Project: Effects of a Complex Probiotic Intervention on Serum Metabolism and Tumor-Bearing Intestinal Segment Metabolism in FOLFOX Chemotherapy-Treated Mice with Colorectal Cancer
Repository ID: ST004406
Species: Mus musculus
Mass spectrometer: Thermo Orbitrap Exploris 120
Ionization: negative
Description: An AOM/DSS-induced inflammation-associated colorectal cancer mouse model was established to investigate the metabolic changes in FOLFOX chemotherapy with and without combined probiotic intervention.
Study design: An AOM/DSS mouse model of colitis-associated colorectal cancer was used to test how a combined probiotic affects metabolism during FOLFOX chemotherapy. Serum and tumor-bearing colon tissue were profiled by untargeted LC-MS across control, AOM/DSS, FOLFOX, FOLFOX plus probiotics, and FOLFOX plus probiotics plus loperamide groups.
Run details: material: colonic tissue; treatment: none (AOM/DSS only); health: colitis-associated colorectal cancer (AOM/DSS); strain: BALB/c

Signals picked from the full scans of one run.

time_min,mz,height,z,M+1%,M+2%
4.08,132.030,1.3e6,1,5,-
4.08,274.056,1.2e6,-,-,-
4.08,428.058,5.3e5,-,-,-
4.08,225.007,4.3e5,-,-,-
4.08,268.915,3.8e5,-,-,-
4.08,338.988,3.8e5,-,-,-
4.08,436.050,3.6e5,-,-,-
4.08,290.098,3.3e5,-,-,-
4.09,168.990,1.7e6,1,3,-
4.09,287.016,1.0e6,1,8,-
4.09,258.985,5.4e5,-,-,-
4.09,233.066,4.5e5,-,-,-
4.09,298.032,3.2e5,-,-,-
4.09,231.014,3.2e5,-,-,-
4.09,341.003,3.1e5,-,-,-
4.09,305.044,2.8e5,-,-,-
4.09,516.053,2.1e5,-,-,-
4.09,246.967,1.8e5,1,27,-
4.11,171.006,1.9e6,1,4,-
4.11,322.043,1.6e6,1,10,-
4.11,613.138,1.2e6,-,-,-
4.11,261.001,4.5e5,-,-,-
4.11,301.032,3.9e5,-,-,-
4.11,334.124,3.0e5,-,-,-
4.11,245.029,3.0e5,-,-,-
4.12,136.964,1.2e6,-,-,-
4.12,154.975,8.4e5,-,-,-
4.12,319.042,4.9e5,-,-,-
4.12,399.008,3.7e5,-,-,-
4.12,99.006,3.1e5,-,-,-
4.13,566.121,2.2e6,1,23,10
4.13,306.075,1.1e6,-,-,-
4.13,216.135,6.6e5,1,9,-
4.13,303.082,5.2e5,-,-,-
4.13,319.006,4.6e5,-,-,-
4.13,326.978,3.5e5,-,-,-
4.13,588.104,3.4e5,-,-,-
4.13,429.019,2.5e5,-,-,-
4.13,282.557,2.2e5,-,-,-
4.13,401.024,2.2e5,-,-,-
4.13,273.145,1.8e5,-,-,-
4.14,138.980,1.7e6,-,-,-
4.14,199.001,1.2e6,1,4,-
4.14,210.991,7.8e5,-,-,-
4.14,565.046,7.1e5,1,18,-
4.14,311.014,4.3e5,-,-,-
4.14,368.998,3.4e5,-,-,-
4.14,459.030,3.1e5,-,-,-
4.14,211.001,2.7e5,-,-,-
4.14,225.062,2.1e5,-,-,-
4.14,420.993,1.8e5,-,-,-
4.15,323.028,2.1e6,1,10,-
4.15,429.054,1.1e6,-,-,-
4.15,298.069,6.8e5,1,9,-
4.15,547.120,6.5e5,-,-,-
4.15,242.006,6.3e5,-,-,-
4.15,291.082,6.1e5,-,-,-
4.15,459.064,5.3e5,-,-,-
4.15,519.085,4.6e5,-,-,-
4.15,487.098,3.9e5,-,-,-
4.15,604.208,3.7e5,1,25,-
4.15,260.040,3.5e5,-,-,-
4.15,312.058,2.4e5,-,-,-
4.15,329.029,2.0e5,-,-,-
4.15,284.017,1.8e5,-,-,-
4.15,189.040,1.7e5,-,-,-
4.16,241.002,1.3e6,-,-,-
4.16,246.061,9.0e5,-,-,-
4.16,228.051,4.3e5,-,-,-
4.16,232.129,2.6e5,-,-,-
4.16,194.996,2.1e5,-,-,-
4.16,309.039,2.0e5,-,-,-
4.16,569.100,1.8e5,-,-,-
4.17,233.066,2.3e6,-,-,-
4.17,453.074,2.0e6,1,16,8
4.17,218.030,8.5e5,-,-,-
4.17,359.063,7.5e5,-,-,-
4.17,361.066,6.2e5,1,11,-
4.17,236.987,4.6e5,-,-,-
4.17,435.047,4.0e5,-,-,-
4.17,236.023,3.8e5,1,18,-
4.17,157.014,3.6e5,-,-,-
4.17,375.037,3.1e5,-,-,-
4.17,567.100,2.6e5,-,-,-
4.17,272.088,2.6e5,-,-,-
4.17,174.040,2.1e5,-,-,-
4.17,285.996,2.0e5,-,-,-
4.17,259.140,1.8e5,-,-,-
4.18,175.024,1.9e6,1,6,-
4.18,467.033,3.4e5,-,-,-
4.18,301.162,1.9e5,-,-,-
4.18,306.049,1.8e5,-,-,-
4.20,446.070,1.2e6,-,-,-
4.20,244.022,5.1e5,-,-,-
4.20,652.079,2.7e5,-,-,-
4.20,628.149,1.7e5,-,-,-
4.20,232.045,1.7e5,-,-,-
4.21,369.020,1.0e6,1,12,-
4.21,384.994,4.0e5,-,-,-
4.21,250.038,3.4e5,-,-,-
4.21,376.042,3.1e5,-,-,-
4.21,437.034,3.0e5,1,16,-
4.21,577.057,2.6e5,-,-,-
4.21,695.085,2.2e5,-,-,-
4.21,235.008,1.9e5,-,-,-
4.22,288.949,2.1e6,-,-,-
4.22,210.972,1.2e6,-,-,-
4.22,287.952,5.3e5,-,-,-
4.22,282.974,5.3e5,-,-,-
4.22,243.027,4.6e5,-,-,-
4.22,351.056,4.2e5,-,-,-
4.22,313.003,4.1e5,-,-,-
4.22,146.045,4.0e5,-,-,-
4.22,273.156,2.9e5,-,-,-
4.22,625.159,2.8e5,1,27,-
4.22,210.991,2.7e5,-,-,-
4.22,274.032,2.5e5,-,-,-
4.22,338.038,2.5e5,-,-,-
4.22,190.035,2.3e5,-,-,-
4.22,451.024,2.1e5,-,-,-
4.22,466.998,2.0e5,-,-,-
4.22,432.016,1.8e5,-,-,-
4.23,204.014,8.6e5,-,-,-
4.23,132.995,3.4e5,-,-,-
4.23,145.014,3.1e5,-,-,-
4.23,147.029,2.9e5,-,-,-
4.23,146.965,2.5e5,-,-,-
4.24,194.905,6.3e5,-,-,-
4.24,384.032,6.3e5,-,-,-
4.24,254.014,5.6e5,-,-,-
4.24,281.014,4.3e5,-,-,-
4.24,209.975,3.0e5,-,-,-
4.24,289.948,2.5e5,-,-,-
4.24,235.953,2.1e5,-,-,-
4.24,243.061,2.0e5,-,-,-
4.24,173.965,2.0e5,-,-,-
4.24,402.043,1.9e5,-,-,-
4.25,205.035,6.4e5,1,7,-
4.25,270.938,6.2e5,-,-,-
4.25,330.995,4.1e5,1,16,9
4.25,302.146,3.0e5,-,-,-
4.25,262.953,2.4e5,-,-,-
4.26,117.019,9.3e5,-,-,-
4.26,482.100,5.2e5,-,-,-
4.26,651.095,4.4e5,-,-,-
4.26,297.069,4.3e5,-,-,-
4.26,161.009,2.9e5,-,-,-
4.26,607.067,1.9e5,-,-,-
4.26,629.051,1.8e5,-,-,-
4.26,313.043,1.7e5,-,-,-
4.28,196.975,1.5e6,-,-,-
4.28,247.056,5.6e5,-,-,-
4.28,460.063,3.1e5,-,-,-
4.28,229.046,2.9e5,-,-,-
4.28,166.975,1.8e5,-,-,-
4.29,426.021,2.2e6,1,11,3
4.29,338.065,6.6e5,-,-,-
4.29,448.003,2.7e5,-,-,-
4.29,154.062,2.4e5,-,-,-
4.29,210.991,2.3e5,-,-,-
4.29,366.926,2.1e5,-,-,-
4.29,242.990,1.9e5,-,-,-
4.29,431.069,1.7e5,-,-,-
4.30,274.140,4.3e5,-,-,-
4.30,324.972,2.6e5,-,-,-
4.30,503.020,1.8e5,-,-,-
4.31,310.956,1.7e6,-,-,-
4.31,232.952,1.6e6,-,-,-
4.31,322.043,1.4e6,1,11,-
4.31,244.970,9.4e5,-,-,-
4.31,581.085,7.6e5,-,-,-
4.31,310.929,6.6e5,-,-,-
4.31,254.899,6.5e5,-,-,-
4.31,214.941,6.4e5,-,-,-
4.31,158.993,4.5e5,-,-,-
4.31,317.027,4.4e5,-,-,-
4.31,581.131,2.4e5,-,-,-
4.31,176.956,2.0e5,-,-,-
4.31,370.923,2.0e5,-,-,-
4.31,252.942,2.0e5,-,-,-
4.31,221.059,1.8e5,-,-,-
4.32,628.068,2.2e5,-,-,-
4.33,202.119,3.7e5,-,-,-
4.35,362.049,2.1e6,1,11,2
4.35,189.003,5.1e5,-,-,-
4.35,384.031,3.3e5,1,13,-
4.35,549.061,2.0e5,-,-,-
4.36,111.008,1.9e6,-,-,-
4.36,289.114,1.1e6,1,10,-
4.36,311.096,2.1e5,-,-,-
4.37,610.111,1.1e6,1,26,10
4.38,640.138,9.6e5,1,25,-
4.38,201.025,9.2e5,1,12,-
4.38,217.002,6.5e5,-,-,-
4.39,294.992,2.3e6,1,8,2
4.39,425.079,1.6e6,1,16,8
4.39,293.996,5.6e5,-,-,-
4.39,446.140,5.5e5,-,-,-
4.39,372.969,5.2e5,1,16,-
4.39,337.039,2.5e5,-,-,-
4.39,447.061,2.3e5,-,-,-
4.40,111.008,2.1e6,1,5,-
4.40,579.025,5.0e5,-,-,-
4.40,87.008,2.3e5,-,-,-
4.41,292.946,1.3e6,-,-,-
4.41,341.024,6.1e5,1,8,-
4.41,541.033,4.5e5,-,-,-
4.41,258.037,4.1e5,-,-,-
4.41,343.999,2.7e5,-,-,-
4.41,523.056,2.5e5,1,21,-
4.41,336.999,2.1e5,-,-,-
4.41,281.003,1.9e5,-,-,-
4.41,322.017,1.9e5,-,-,-
4.41,370.999,1.9e5,-,-,-
4.41,685.108,1.8e5,-,-,-
4.41,557.006,1.7e5,-,-,-
4.43,415.003,2.1e6,1,10,-
4.43,378.980,1.2e6,1,10,-
4.43,314.975,8.6e5,-,-,-
4.43,349.016,8.5e5,1,9,-
4.43,347.001,7.3e5,1,10,-
4.43,184.985,6.2e5,-,-,-
4.43,445.014,5.2e5,-,-,-
4.43,394.954,4.7e5,-,-,-
4.43,639.009,4.3e5,-,-,-
4.43,416.965,4.2e5,-,-,-
4.43,191.010,3.8e5,-,-,-
4.43,617.027,3.0e5,-,-,-
4.43,736.984,2.8e5,-,-,-
4.43,429.019,2.5e5,-,-,-
4.43,489.040,2.4e5,-,-,-
4.43,498.939,2.4e5,-,-,-
4.43,654.982,1.8e5,-,-,-
4.44,476.957,1.0e6,1,8,-
4.44,310.956,7.1e5,-,-,-
4.44,574.934,6.7e5,-,-,-
4.44,662.155,5.1e5,1,26,-
4.44,451.048,4.0e5,-,-,-
4.44,492.931,3.9e5,-,-,-
4.44,358.946,3.8e5,1,10,-
4.44,590.907,2.9e5,-,-,-
4.44,330.574,2.4e5,-,-,-
4.44,376.029,2.3e5,-,-,-
4.44,596.916,2.1e5,-,-,-
4.44,459.031,1.9e5,-,-,-
4.44,672.909,1.7e5,-,-,-
4.45,454.975,8.8e5,1,7,-
4.45,252.942,8.2e5,-,-,-
4.45,254.899,6.2e5,1,9,-
4.45,273.001,5.2e5,-,-,-
4.45,364.967,4.7e5,-,-,-
4.45,387.009,2.0e5,-,-,-
4.45,370.979,1.8e5,-,-,-
4.46,582.116,1.3e6,1,20,-
4.46,252.951,5.6e5,-,-,-
4.46,326.988,1.8e5,-,-,-
4.47,209.029,4.4e5,-,-,-
4.47,290.554,3.2e5,-,-,-
4.47,400.040,2.9e5,-,-,-
4.47,595.993,2.2e5,-,-,-
4.48,601.160,2.9e5,-,-,-
4.49,256.969,5.9e5,-,-,-
4.49,212.980,5.4e5,-,-,-
4.49,596.942,3.3e5,-,-,-
4.49,400.988,3.1e5,-,-,-
4.49,387.116,3.0e5,-,-,-
4.49,219.977,2.9e5,-,-,-
4.49,136.964,2.9e5,-,-,-
4.49,222.014,2.4e5,-,-,-
4.49,275.016,2.1e5,-,-,-
4.51,259.970,8.2e5,-,-,-
4.51,357.946,7.8e5,-,-,-
4.51,335.965,5.6e5,-,-,-
4.51,694.919,5.0e5,-,-,-
4.51,281.030,5.0e5,-,-,-
4.51,715.980,4.6e5,-,-,-
4.51,618.002,3.3e5,-,-,-
4.51,234.940,3.1e5,-,-,-
4.51,165.040,3.1e5,-,-,-
4.51,770.913,3.0e5,-,-,-
4.51,471.897,2.9e5,-,-,-
4.51,373.921,2.8e5,-,-,-
4.51,498.966,2.7e5,-,-,-
4.51,275.943,2.7e5,-,-,-
4.51,303.012,2.5e5,-,-,-
4.51,258.985,2.0e5,-,-,-
4.51,737.962,1.9e5,-,-,-
4.51,835.938,1.7e5,-,-,-
4.52,672.936,6.8e5,1,9,6
4.52,574.959,5.6e5,-,-,-
4.52,158.925,4.7e5,-,-,-
4.52,308.977,4.2e5,-,-,-
4.52,813.957,3.7e5,-,-,-
4.52,296.981,3.1e5,-,-,-
4.52,553.901,2.9e5,-,-,-
4.52,476.983,2.5e5,-,-,-
4.52,792.895,2.3e5,-,-,-
4.52,306.961,2.1e5,-,-,-
4.52,710.892,2.1e5,-,-,-
4.53,433.941,5.5e5,-,-,-
4.53,531.918,4.9e5,-,-,-
4.53,455.924,4.8e5,-,-,-
4.53,390.899,2.9e5,-,-,-
4.53,651.876,2.6e5,-,-,-
4.53,629.894,1.7e5,-,-,-
4.55,133.014,2.3e6,-,-,-
4.55,400.027,1.2e6,-,-,-
4.55,462.065,8.4e5,1,16,-
4.55,230.529,4.6e5,-,-,-
4.55,333.027,2.9e5,-,-,-
4.55,330.095,2.3e5,-,-,-
4.55,560.042,2.3e5,-,-,-
4.55,368.050,2.1e5,-,-,-
4.55,554.121,2.1e5,-,-,-
4.56,111.008,1.9e6,-,-,-
4.56,667.062,4.7e5,1,38,57
4.56,807.096,3.9e5,1,29,-
4.56,633.125,3.6e5,-,-,-
4.56,731.101,3.2e5,1,24,-
4.56,306.066,2.4e5,-,-,-
4.56,829.077,2.1e5,-,-,-
4.56,850.137,2.0e5,-,-,-
4.56,948.116,2.0e5,-,-,-
4.56,752.161,1.8e5,-,-,-
4.56,747.075,1.8e5,-,-,-
4.60,714.983,2.5e5,-,-,-
4.60,541.012,1.7e5,-,-,-
4.61,519.030,5.8e5,1,9,-
4.61,421.053,4.3e5,-,-,-
4.61,323.076,3.4e5,-,-,-
4.61,617.006,2.7e5,-,-,-
4.62,763.189,1.9e5,-,-,-
4.63,561.076,7.5e5,1,17,-
4.63,463.100,5.8e5,1,12,-
4.63,659.053,5.4e5,1,16,-
4.63,757.030,3.8e5,-,-,-
4.63,392.071,2.9e5,-,-,-
4.63,425.144,2.8e5,-,-,-
4.64,168.042,2.1e6,1,4,-
4.64,111.008,1.8e6,-,-,-
4.64,475.988,1.8e6,1,7,4
4.64,855.006,2.6e5,-,-,-
4.64,583.059,2.2e5,-,-,-
4.64,513.944,2.2e5,-,-,-
4.65,378.011,1.2e6,1,7,4
4.65,573.964,8.1e5,-,-,-
4.65,681.035,2.0e5,-,-,-
4.66,693.923,2.8e5,-,-,-
4.66,415.967,1.9e5,-,-,-
4.66,611.920,1.8e5,-,-,-
4.67,497.971,5.4e5,1,8,-
4.67,595.947,4.5e5,-,-,-
4.67,671.941,2.4e5,-,-,-
4.67,362.037,2.0e5,-,-,-
4.68,338.987,1.2e6,1,8,3
4.68,399.993,4.5e5,-,-,-
4.70,191.004,1.8e5,-,-,-
4.73,96.960,2.3e6,-,-,-
4.73,194.937,7.0e5,-,-,-
4.73,548.814,2.1e5,-,-,-
4.73,197.894,1.7e5,-,-,-
4.74,196.894,1.5e6,-,-,-
4.74,254.912,1.5e6,-,-,-
4.74,314.904,1.3e6,-,-,-
4.74,216.928,1.2e6,-,-,-
4.74,186.964,1.0e6,-,-,-
4.74,236.902,9.2e5,-,-,-
4.74,412.882,8.7e5,-,-,-
4.74,334.878,6.9e5,1,6,-
4.74,198.917,4.9e5,-,-,-
4.74,291.082,4.9e5,1,11,-
4.74,330.879,4.6e5,-,-,-
4.74,428.855,3.7e5,-,-,-
4.74,232.902,3.6e5,-,-,-
4.74,450.838,2.2e5,-,-,-
4.74,532.842,2.2e5,-,-,-
4.74,512.821,2.0e5,-,-,-
4.74,510.860,1.8e5,-,-,-
4.75,434.865,2.9e5,-,-,-
4.76,625.184,1.9e5,-,-,-
4.78,489.017,3.2e5,-,-,-
4.78,565.010,2.4e5,-,-,-
4.80,173.104,1.9e6,1,7,-
4.80,467.034,6.1e5,1,8,-
4.80,271.080,4.3e5,-,-,-
4.80,171.910,3.6e5,-,-,-
4.80,341.998,2.2e5,-,-,-
4.81,255.106,2.7e5,-,-,-
4.81,586.993,2.3e5,-,-,-
4.81,369.058,2.2e5,-,-,-
4.81,156.936,1.8e5,-,-,-
4.81,309.036,1.7e5,-,-,-
4.82,228.920,1.1e6,-,-,-
4.82,270.938,8.9e5,-,-,-
4.82,293.062,4.2e5,-,-,-
4.83,391.039,3.5e5,-,-,-
4.85,265.056,2.6e5,-,-,-
4.86,145.098,8.7e5,1,8,-
4.86,282.974,5.9e5,-,-,-
4.86,159.965,4.0e5,-,-,-
